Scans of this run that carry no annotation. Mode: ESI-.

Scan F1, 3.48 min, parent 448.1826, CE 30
**DOMINANT (50-100%)** 61.9870

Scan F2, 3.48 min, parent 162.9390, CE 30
**DOMINANT (50-100%)** 61.9870
**MINOR (4-15%)** 116.9197

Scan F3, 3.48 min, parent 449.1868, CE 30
**DOMINANT (50-100%)** 61.9870

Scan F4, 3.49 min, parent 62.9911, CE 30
**DOMINANT (50-100%)** 62.9841
**MAJOR (15-50%)** 62.9909

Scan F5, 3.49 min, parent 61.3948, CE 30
**DOMINANT (50-100%)** 61.3935
**MAJOR (15-50%)** 61.3975, 61.5799, 61.5904, 61.8523

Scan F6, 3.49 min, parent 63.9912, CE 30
**DOMINANT (50-100%)** 63.9913

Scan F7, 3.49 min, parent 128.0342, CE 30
**DOMINANT (50-100%)** 128.0342
**TRACE (0-4%)** 54.1003, 55.4577, 58.5990, 69.1875, 82.0285

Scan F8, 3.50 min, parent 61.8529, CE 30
**DOMINANT (50-100%)** 61.9870

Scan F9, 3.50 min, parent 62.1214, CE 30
**DOMINANT (50-100%)** 61.9870

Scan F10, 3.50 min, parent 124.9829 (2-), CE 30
**DOMINANT (50-100%)** 61.9870
**MAJOR (15-50%)** 96.9920, 217.1908
**MINOR (4-15%)** 54.6123, 70.0943, 89.9212, 113.8936, 138.7398, 167.2998, 226.5910

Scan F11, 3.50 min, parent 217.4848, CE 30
**DOMINANT (50-100%)** 88.0391
**MAJOR (15-50%)** 146.0816
**MINOR (4-15%)** 52.8692, 81.6142, 116.9277

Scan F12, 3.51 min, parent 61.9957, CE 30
**DOMINANT (50-100%)** 61.9870

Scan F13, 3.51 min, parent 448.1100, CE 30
**DOMINANT (50-100%)** 61.9870

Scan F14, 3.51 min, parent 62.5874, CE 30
**DOMINANT (50-100%)** 61.9869
**TRACE (0-4%)** 62.9839, 62.9911

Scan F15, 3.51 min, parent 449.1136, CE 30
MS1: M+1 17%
**DOMINANT (50-100%)** 61.9870

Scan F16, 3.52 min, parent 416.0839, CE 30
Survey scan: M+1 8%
**DOMINANT (50-100%)** 61.9870

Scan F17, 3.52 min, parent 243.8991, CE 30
**DOMINANT (50-100%)** 61.9870
**MAJOR (15-50%)** 197.9059, 243.8993
**TRACE (0-4%)** 151.9132

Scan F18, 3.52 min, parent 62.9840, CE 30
**DOMINANT (50-100%)** 62.9841
**MAJOR (15-50%)** 62.9910

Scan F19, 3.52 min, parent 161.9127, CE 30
**DOMINANT (50-100%)** 115.9196
**MAJOR (15-50%)** 161.9128
**TRACE (0-4%)** 61.9870

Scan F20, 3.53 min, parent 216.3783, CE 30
**DOMINANT (50-100%)** 124.8899, 188.8940
**MAJOR (15-50%)** 77.9310, 93.0870

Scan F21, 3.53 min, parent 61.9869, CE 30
**DOMINANT (50-100%)** 61.9870

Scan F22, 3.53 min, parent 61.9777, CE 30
**DOMINANT (50-100%)** 61.9870

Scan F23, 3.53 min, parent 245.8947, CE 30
**DOMINANT (50-100%)** 61.9870
**MAJOR (15-50%)** 199.9013, 245.8948

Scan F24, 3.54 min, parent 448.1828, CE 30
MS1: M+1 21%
**DOMINANT (50-100%)** 61.9870

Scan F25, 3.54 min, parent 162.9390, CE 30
**DOMINANT (50-100%)** 61.9870
**MINOR (4-15%)** 116.9197

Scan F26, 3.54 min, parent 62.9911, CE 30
**DOMINANT (50-100%)** 62.9841
**MAJOR (15-50%)** 62.9909

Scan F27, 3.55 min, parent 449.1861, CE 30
**DOMINANT (50-100%)** 61.9870

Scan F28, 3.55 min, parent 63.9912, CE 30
**DOMINANT (50-100%)** 63.9913

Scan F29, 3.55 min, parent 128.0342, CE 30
**DOMINANT (50-100%)** 128.0342
**TRACE (0-4%)** 105.2017

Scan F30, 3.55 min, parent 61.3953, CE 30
**DOMINANT (50-100%)** 61.3941, 61.8536

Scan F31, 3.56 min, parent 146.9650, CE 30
**DOMINANT (50-100%)** 61.9870

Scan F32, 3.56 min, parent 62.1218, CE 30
**DOMINANT (50-100%)** 61.9870

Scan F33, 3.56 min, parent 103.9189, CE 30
**DOMINANT (50-100%)** 103.9191

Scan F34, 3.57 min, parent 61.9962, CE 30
**DOMINANT (50-100%)** 61.9870

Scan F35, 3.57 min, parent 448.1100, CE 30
**DOMINANT (50-100%)** 61.9870

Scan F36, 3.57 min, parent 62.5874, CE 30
**DOMINANT (50-100%)** 61.9869
**TRACE (0-4%)** 62.9839, 62.9910

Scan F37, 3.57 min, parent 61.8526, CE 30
**DOMINANT (50-100%)** 61.9870

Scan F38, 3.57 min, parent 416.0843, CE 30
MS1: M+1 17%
**DOMINANT (50-100%)** 61.9870

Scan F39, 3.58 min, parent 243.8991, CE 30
**DOMINANT (50-100%)** 61.9871
**MAJOR (15-50%)** 197.9060, 243.8994
**TRACE (0-4%)** 151.9131

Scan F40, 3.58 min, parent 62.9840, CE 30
**DOMINANT (50-100%)** 62.9841
**MAJOR (15-50%)** 62.9910

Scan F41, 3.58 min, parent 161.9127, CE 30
**DOMINANT (50-100%)** 115.9196
**MAJOR (15-50%)** 161.9128
**TRACE (0-4%)** 61.9871

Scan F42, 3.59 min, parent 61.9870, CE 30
**DOMINANT (50-100%)** 61.9870

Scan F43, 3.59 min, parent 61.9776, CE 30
**DOMINANT (50-100%)** 61.9870

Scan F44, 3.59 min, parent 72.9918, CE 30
**DOMINANT (50-100%)** 72.9918

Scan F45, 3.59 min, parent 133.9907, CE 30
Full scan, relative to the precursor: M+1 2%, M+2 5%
**DOMINANT (50-100%)** 80.9639
**MAJOR (15-50%)** 133.9908

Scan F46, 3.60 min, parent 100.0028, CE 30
**DOMINANT (50-100%)** 72.9918
**TRACE (0-4%)** 78.3418

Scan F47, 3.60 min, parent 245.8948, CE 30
**DOMINANT (50-100%)** 61.9870
**MAJOR (15-50%)** 199.9013, 245.8948

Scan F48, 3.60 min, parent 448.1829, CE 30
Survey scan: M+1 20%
**DOMINANT (50-100%)** 61.9870

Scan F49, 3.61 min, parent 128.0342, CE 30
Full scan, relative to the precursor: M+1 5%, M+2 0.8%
**DOMINANT (50-100%)** 128.0343
**TRACE (0-4%)** 59.2767, 66.0383

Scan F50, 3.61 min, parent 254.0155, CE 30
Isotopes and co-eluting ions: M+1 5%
**DOMINANT (50-100%)** 61.9870

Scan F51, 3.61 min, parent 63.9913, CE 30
**DOMINANT (50-100%)** 63.9913

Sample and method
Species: Arabidopsis thaliana
MS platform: Thermo Q Exactive HF hybrid Orbitrap
Material: plant tissue
Method: HILIC amide, negative mode
Dataset: Arabidopsis Nit1 knockout metabolomics
Accession: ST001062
